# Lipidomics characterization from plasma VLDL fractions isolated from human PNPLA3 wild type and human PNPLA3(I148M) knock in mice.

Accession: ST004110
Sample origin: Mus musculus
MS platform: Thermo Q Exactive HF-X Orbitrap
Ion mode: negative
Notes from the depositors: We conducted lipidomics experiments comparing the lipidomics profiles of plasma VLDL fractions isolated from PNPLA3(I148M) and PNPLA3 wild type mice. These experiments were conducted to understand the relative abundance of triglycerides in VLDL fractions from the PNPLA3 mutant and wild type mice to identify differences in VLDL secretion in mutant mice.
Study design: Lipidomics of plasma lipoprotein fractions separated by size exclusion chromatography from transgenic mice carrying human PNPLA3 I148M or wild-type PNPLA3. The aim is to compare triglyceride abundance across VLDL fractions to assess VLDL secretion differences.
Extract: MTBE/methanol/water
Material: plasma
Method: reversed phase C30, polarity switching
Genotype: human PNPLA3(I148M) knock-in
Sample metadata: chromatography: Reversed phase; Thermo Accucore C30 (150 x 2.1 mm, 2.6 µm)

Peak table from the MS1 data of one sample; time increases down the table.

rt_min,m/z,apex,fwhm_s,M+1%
25.22,202.9179,1.0e5,19,-
25.22,727.6018,8.1e4,6,-
25.22,501.4424,7.6e4,4,-
25.23,570.8905,9.9e4,6,-
25.23,249.2190,9.9e4,17,-
25.23,426.9511,9.8e4,12,-
25.23,213.0991,9.8e4,11,-
25.23,269.1403,9.3e4,8,-
25.23,496.4825,9.0e4,7,-
25.23,472.4073,9.0e4,10,-
25.23,504.8778,7.6e4,9,-
25.25,300.1317,9.0e4,14,-
25.25,458.8949,8.0e4,4,-
25.26,315.0820,8.9e4,10,-
25.26,399.9601,8.1e4,17,-
25.26,522.9102,7.4e4,5,-
25.28,403.0933,1.8e5,9,-
25.28,510.8824,1.0e5,10,-
25.28,341.1085,8.6e4,10,-
25.29,249.2141,1.1e5,8,-
25.29,467.9481,7.8e4,7,-
25.29,231.0486,6.3e4,9,-
25.31,278.1109,1.7e5,7,-
25.31,253.0888,1.6e5,10,-
25.31,361.1486,7.9e4,9,-
25.31,246.9775,7.1e4,8,-
25.31,385.1344,6.3e4,8,-
25.32,249.0014,1.7e5,8,-
25.32,257.1258,9.8e4,21,-
25.33,724.8739,2.2e5,5,-
25.33,266.9105,1.7e5,5,-
25.33,219.1095,1.3e5,4,-
25.33,363.0042,1.2e5,5,-
25.33,275.1368,1.0e5,8,-
25.33,229.1308,9.6e4,13,-
25.33,507.8766,9.5e4,7,-
25.33,401.1412,8.6e4,11,-
25.33,421.9425,7.9e4,5,-
25.33,288.1317,7.7e4,4,-
25.33,216.1122,7.1e4,9,-
25.35,299.1480,2.8e5,8,-
25.35,311.0978,2.5e5,5,-
25.35,303.9139,2.3e5,9,-
25.35,397.1459,2.1e5,6,-
25.35,367.9071,1.9e5,11,-
25.35,411.1617,1.9e5,8,-
25.35,344.1193,1.9e5,10,-
25.35,356.1192,1.9e5,6,-
25.35,229.9160,1.9e5,15,-
25.35,327.1429,1.9e5,7,-
25.35,333.1533,1.7e5,5,-
25.35,347.1687,1.6e5,6,-
25.35,315.1427,1.6e5,10,-
25.35,369.1534,1.5e5,8,-
25.35,430.9287,1.5e5,10,-
25.35,792.8607,1.5e5,4,-
25.35,258.1211,1.5e5,9,-
25.35,385.1468,1.4e5,6,-
25.35,345.1535,1.4e5,6,-
25.35,301.1634,1.4e5,9,-
25.35,373.1847,1.3e5,5,-
25.35,285.9675,1.3e5,6,-
25.35,276.1315,1.2e5,6,-
25.35,435.8945,1.2e5,9,-
25.35,334.8978,1.2e5,7,-
25.35,304.1268,1.2e5,15,-
25.35,387.1640,1.1e5,10,-
25.35,349.1402,9.7e4,7,-
25.35,208.0725,9.7e4,15,-
25.35,255.1099,9.6e4,9,-
25.35,270.1210,9.2e4,9,-
25.35,213.0492,9.2e4,6,-
25.35,566.9035,8.9e4,7,-
25.35,384.9491,8.6e4,10,-
25.35,227.1149,7.7e4,12,-
25.35,262.1173,7.6e4,4,-
25.35,399.1623,7.5e4,4,-
25.35,430.9917,7.0e4,7,-
25.36,371.9016,2.4e5,8,-
25.36,439.8891,2.0e5,8,-
25.36,272.1368,1.9e5,8,-
25.36,446.9063,1.8e5,9,-
25.36,514.8937,1.8e5,5,-
25.36,264.9345,1.7e5,6,-
25.36,427.2062,1.7e5,8,-
25.36,295.0161,1.6e5,7,-
25.36,381.1513,1.4e5,12,-
25.36,468.8973,1.4e5,5,-
25.36,259.1051,1.4e5,9,-
25.36,536.8853,1.3e5,5,-
25.36,441.1720,1.3e5,7,-
25.36,400.9099,1.3e5,7,-
25.36,386.1802,1.2e5,9,-
25.36,287.1478,1.2e5,6,-
25.36,441.1357,1.2e5,8,-
25.36,355.1742,1.1e5,8,-
25.36,398.1794,1.1e5,5,-
25.36,373.1478,1.0e5,9,-
25.36,311.1480,9.9e4,7,-
25.36,413.1411,9.9e4,7,-
25.36,412.8528,9.6e4,4,-
25.36,402.8854,9.4e4,5,-
25.36,439.2066,9.3e4,8,-
25.36,401.1793,8.7e4,4,-
25.36,416.1904,8.5e4,5,-
25.38,371.1689,2.0e5,9,-
25.38,332.9225,1.9e5,6,-
25.38,439.1564,1.8e5,6,-
25.38,341.1583,1.6e5,9,-
25.38,498.9165,1.5e5,5,-
25.38,318.1422,1.4e5,6,-
25.38,385.1847,1.4e5,6,-
25.38,383.1688,1.2e5,5,-
25.38,325.1635,1.0e5,6,-
25.38,361.1849,9.8e4,8,-
25.38,236.1140,9.2e4,4,-
25.38,339.1789,9.2e4,4,-
25.38,425.1915,8.9e4,4,-
25.38,370.1851,8.6e4,6,-
25.38,261.9141,8.2e4,6,-
25.38,336.9419,7.8e4,5,-
25.38,425.1410,7.7e4,10,-
25.38,400.1953,7.3e4,4,-
25.38,453.1714,7.1e4,4,-
25.38,453.2224,6.7e4,4,-
25.39,296.1354,2.2e5,5,-
25.39,429.1725,1.4e5,9,-
25.39,273.0846,1.4e5,6,-
25.39,441.2222,1.3e5,6,-
25.39,475.8093,1.3e5,6,-
25.39,457.2171,1.3e5,6,-
25.39,484.1774,1.1e5,3,-
25.39,323.1477,1.1e5,4,-
25.39,379.1506,1.1e5,9,-
25.39,245.0892,8.6e4,12,-
25.39,345.1034,8.3e4,12,-
25.39,525.2047,8.0e4,5,-
25.39,356.9246,7.8e4,6,-
25.39,437.1909,7.8e4,7,-
25.39,455.2015,7.7e4,6,-
25.39,327.1791,7.7e4,6,-
25.39,430.8629,7.2e4,3,-
25.39,250.9647,7.1e4,4,-
25.41,276.9736,1.4e5,5,-
25.41,260.9164,1.4e5,10,-
25.41,227.9003,7.0e4,6,-
25.42,288.9367,1.9e5,6,-
25.42,248.9495,1.7e5,16,-
25.42,349.8753,8.1e4,16,-
25.42,235.9192,7.6e4,10,-
25.42,285.9090,7.1e4,6,-
25.44,272.9595,1.2e5,9,-
25.45,248.7302,7.8e4,13,-
25.45,249.2139,7.4e4,9,-
25.47,403.0934,7.4e4,10,-
25.48,259.9362,1.7e5,12,-
25.48,224.9758,9.4e4,8,-
25.48,288.1404,7.1e4,21,-
25.50,248.9407,1.5e5,12,-
25.50,303.8869,1.2e5,11,-
25.50,301.8890,1.0e5,12,-
25.53,307.9373,2.5e5,5,-
25.53,247.9836,2.4e5,6,-
25.53,366.9059,2.3e5,7,-
25.53,241.9466,2.2e5,5,-
25.53,249.0021,2.0e5,12,-
25.53,212.9107,1.9e5,14,-
25.53,209.9267,1.6e5,5,-
25.53,229.9374,1.5e5,7,-
25.53,210.8838,1.5e5,5,-
25.53,229.9208,1.5e5,5,-
25.53,543.7826,1.4e5,5,-
25.53,467.7864,1.3e5,5,-
25.53,535.7938,1.2e5,5,-
25.53,555.8388,1.2e5,6,-
25.53,553.8399,1.0e5,5,-
25.53,420.8417,9.1e4,5,-
25.53,507.7983,8.8e4,5,-
25.53,357.1160,6.8e4,9,-
25.56,205.8394,1.4e5,6,-
25.56,656.7162,1.1e5,5,-
25.56,243.0604,6.4e4,21,-
25.57,222.8782,2.5e5,6,-
25.57,220.8775,2.1e5,4,-
25.57,219.8784,1.7e5,4,-
25.57,216.8795,1.6e5,5,-
25.57,224.8800,1.4e5,5,-
25.57,221.8788,1.3e5,4,-
25.57,218.8778,1.2e5,8,-
25.57,273.0341,6.3e4,5,-
25.67,224.9749,7.5e4,9,-
25.69,233.1256,1.4e5,29,-
25.71,203.0600,1.2e5,32,-
25.74,372.9018,1.7e5,29,-
25.74,508.8766,7.0e4,29,-
25.80,440.8895,9.2e4,34,-
25.81,215.8684,2.1e5,5,-
25.81,352.8545,2.0e5,7,-
25.81,303.9140,1.9e5,4,-
25.81,227.8942,1.9e5,4,-
